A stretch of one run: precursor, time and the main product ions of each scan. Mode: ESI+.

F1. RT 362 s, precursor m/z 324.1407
180.100 100
220.029 47
238.038 41
256.051 26
240.060 23
192.031 22
174.020 18
182.060 18
210.045 16
239.044 16
136.095 16
138.090 13
162.090 13
124.076 13
222.043 13
209.133 13
228.056 12
181.104 12

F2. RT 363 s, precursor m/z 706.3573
458.206 100
456.247 53
706.358 49
459.210 38
704.401 19
180.100 15
457.252 13
301.158 12
303.170 11
343.165 10
414.194 8
580.314 7
166.086 7
590.321 7
582.282 6
466.229 6
460.212 5
591.325 5

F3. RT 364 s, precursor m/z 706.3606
458.206 100
459.210 47
706.359 43
456.246 40
704.394 19
457.251 16
180.101 16
303.169 14
591.316 11
166.085 10
291.132 10
460.213 9
582.277 8
343.164 8
245.126 8
301.154 7
592.317 7
344.167 7

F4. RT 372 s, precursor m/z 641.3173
180.102 100
206.079 44
308.112 44
301.153 33
303.171 27
398.209 23
166.084 21
280.116 19
516.229 16
162.092 16
456.212 16
514.213 15
429.163 14
517.217 14
289.151 13
639.296 13
293.147 12
498.223 12

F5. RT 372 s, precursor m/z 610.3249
180.101 100
303.170 27
181.104 18
305.150 15
484.241 12
304.172 12
287.140 10
124.074 8
288.145 8
166.085 8
301.147 7
343.164 6
164.073 6
590.284 6
482.218 6
289.151 5
138.093 5
325.149 5

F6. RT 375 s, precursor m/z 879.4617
879.463 100
631.313 76
632.314 31
877.442 10
633.322 10
587.287 10
629.299 9
303.167 9
343.166 9
463.208 7
591.318 7
289.149 6
634.318 6
508.241 6
588.283 5
755.387 5
180.101 5
166.084 5

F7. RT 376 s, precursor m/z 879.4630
879.463 100
631.312 87
632.315 47
629.298 9
756.386 8
508.240 7
588.288 7
589.302 7
755.383 6
464.223 6
587.287 6
506.229 5
180.100 5
592.316 5
591.310 5
343.164 4
468.246 4
289.153 4

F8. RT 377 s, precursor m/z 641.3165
180.101 100
308.112 87
398.205 60
303.170 51
309.115 35
516.231 32
301.155 24
399.210 21
393.165 19
431.178 19
206.082 18
290.102 17
124.076 16
280.117 15
181.104 15
456.210 14
208.096 14
166.085 13

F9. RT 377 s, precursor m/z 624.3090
622.029 100
301.153 16
540.004 15
468.212 14
299.140 8
469.216 7
587.284 6
477.989 5
393.966 5
414.176 5
605.295 5
413.977 4
558.015 4
482.230 4
455.988 4
305.146 4
302.158 4
351.960 4

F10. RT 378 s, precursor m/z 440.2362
124.075 100
125.083 32
110.059 22
166.086 17
343.165 14
434.205 14
180.101 10
301.155 10
283.148 8
344.173 8
207.109 7
253.136 7
254.124 7
150.088 7
126.088 6
225.143 6
168.102 6
234.110 6

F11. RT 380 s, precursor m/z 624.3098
622.029 100
468.212 36
301.154 22
605.294 13
540.005 13
299.138 12
587.286 12
414.178 10
469.216 10
289.152 8
624.309 8
498.221 8
500.237 7
464.217 7
482.228 7
606.297 7
477.988 7
466.197 7

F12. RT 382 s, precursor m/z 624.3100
622.029 100
468.214 16
301.155 15
540.006 13
299.139 8
469.215 8
414.178 8
587.282 7
477.989 6
498.219 5
499.227 5
289.154 5
500.237 5
558.019 5
606.297 5
482.225 5
624.314 5
466.197 4

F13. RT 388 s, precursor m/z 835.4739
835.474 100
587.322 97
545.310 86
420.228 45
421.234 40
588.326 30
543.293 26
546.313 25
710.387 24
297.158 21
317.186 20
429.260 16
419.216 15
303.168 15
422.240 13
192.103 13
462.239 13
544.296 12

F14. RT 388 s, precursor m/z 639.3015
431.181 100
301.155 62
180.101 30
209.129 26
432.184 23
433.197 18
429.164 17
303.167 17
302.154 17
413.169 16
206.079 16
222.113 16
288.144 15
166.086 15
353.151 15
289.150 14
271.144 13
299.138 12

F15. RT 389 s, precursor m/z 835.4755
587.321 100
835.476 89
545.311 71
421.234 49
588.327 48
420.227 45
297.158 37
543.297 29
546.315 22
519.292 21
317.184 20
710.393 20
419.220 19
833.462 17
589.329 16
462.239 15
711.399 14
418.209 14

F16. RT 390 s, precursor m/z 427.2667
427.266 100
301.152 18
343.166 7
166.087 7
110.075 5
141.056 5
409.256 5
145.103 4
124.074 4
241.127 4
348.074 4
201.125 4
239.118 4
302.159 4
120.079 4
324.097 4
296.156 4
397.082 4

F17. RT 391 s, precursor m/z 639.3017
431.181 100
301.154 93
429.166 79
516.234 32
413.170 29
432.184 25
430.169 23
329.149 21
639.300 21
166.086 18
180.104 18
209.127 17
303.134 16
328.143 16
302.158 15
371.161 15
517.238 14
289.154 13

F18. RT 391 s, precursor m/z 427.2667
427.266 100
301.154 24
180.101 14
166.085 12
409.258 12
300.148 9
302.159 8
343.165 8
179.106 8
124.078 8
107.086 6
273.166 6
251.181 6
311.145 6
197.129 6
105.067 5
145.101 5
253.157 5

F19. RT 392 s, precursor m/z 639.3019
301.155 100
431.180 84
429.166 76
516.233 29
432.185 25
639.300 25
302.157 24
413.169 20
329.149 20
209.127 18
430.168 16
401.171 15
328.141 14
166.087 13
223.109 13
288.148 13
517.236 11
273.161 11

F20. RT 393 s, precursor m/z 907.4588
907.459 100
659.307 66
660.310 20
783.377 16
631.310 13
632.316 10
180.106 8
640.281 8
303.164 8
639.281 7
661.314 7
508.246 7
887.436 6
507.234 6
301.160 6
494.218 6
674.224 6
591.322 6

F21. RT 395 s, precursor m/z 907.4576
907.461 100
659.306 77
660.310 35
631.310 24
180.102 18
343.162 12
888.430 12
301.153 11
783.375 11
591.317 10
815.402 10
814.403 9
303.170 9
327.145 8
632.313 8
166.083 8
403.161 8
592.340 7

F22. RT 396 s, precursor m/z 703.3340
578.249 100
343.162 61
454.171 48
455.180 44
591.316 36
453.163 34
703.333 31
579.252 24
381.146 22
580.264 19
292.117 16
180.102 16
456.183 16
592.318 15
290.100 14
507.242 10
344.170 9
437.170 9

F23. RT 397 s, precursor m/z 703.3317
578.248 100
454.173 61
455.178 56
453.166 48
579.251 44
591.319 43
343.164 36
703.336 28
381.142 23
456.178 23
592.315 18
292.117 16
290.103 14
344.168 14
180.100 14
580.263 13
508.244 12
382.150 12

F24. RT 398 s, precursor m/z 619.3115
299.138 100
494.227 92
540.006 85
587.286 84
495.230 49
301.155 30
477.988 29
588.288 28
468.213 27
480.210 27
558.016 20
455.986 17
393.967 17
414.180 16
300.142 15
466.193 15
475.998 14
180.100 13

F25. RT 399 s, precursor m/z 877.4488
877.449 100
629.297 79
631.311 33
630.296 32
753.369 18
754.374 16
301.153 14
632.318 13
180.104 10
755.393 10
303.170 9
166.082 7
368.188 7
507.241 7
752.366 6
466.232 6
343.162 6
508.295 5

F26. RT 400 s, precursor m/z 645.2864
645.286 100
180.101 49
301.150 44
343.166 42
522.253 35
406.172 31
521.198 30
399.198 29
404.237 27
258.153 27
195.030 27
289.156 26
298.147 26
299.137 26
350.144 26
359.194 26
330.147 25
131.088 24

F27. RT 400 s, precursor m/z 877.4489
877.450 100
629.296 94
630.297 37
631.309 32
753.370 18
755.385 14
754.380 10
752.362 9
303.172 8
632.318 8
633.324 7
557.276 7
301.159 6
586.312 6
555.260 5
756.398 5
680.346 5
466.230 5

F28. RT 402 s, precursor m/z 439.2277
124.075 100
125.082 63
110.061 34
180.103 31
166.084 28
182.064 24
298.166 23
149.095 22
177.126 22
309.663 19
314.157 19
301.120 19
147.114 19
251.187 18
258.110 18
273.145 18
215.184 17
400.220 17

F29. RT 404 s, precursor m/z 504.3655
504.364 100
355.260 35
166.086 32
132.101 32
107.086 30
124.075 24
245.151 22
241.166 21
337.253 21
145.101 19
486.357 19
135.080 18
119.087 17
173.136 16
227.141 16
201.127 15
343.164 15
356.269 15

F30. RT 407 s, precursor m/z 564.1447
564.144 100
505.129 56
506.136 19
166.089 15
343.164 10
301.155 10
303.169 10
180.102 9
562.396 9
503.137 8
273.119 8
411.203 8
547.281 7
147.115 7
323.138 7
407.183 7
350.117 6
561.329 6

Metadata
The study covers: Homo sapiens, Rattus norvegicus
Acquired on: maXis
Preparation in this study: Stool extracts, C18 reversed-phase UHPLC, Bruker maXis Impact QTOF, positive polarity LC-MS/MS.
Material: stool
Method: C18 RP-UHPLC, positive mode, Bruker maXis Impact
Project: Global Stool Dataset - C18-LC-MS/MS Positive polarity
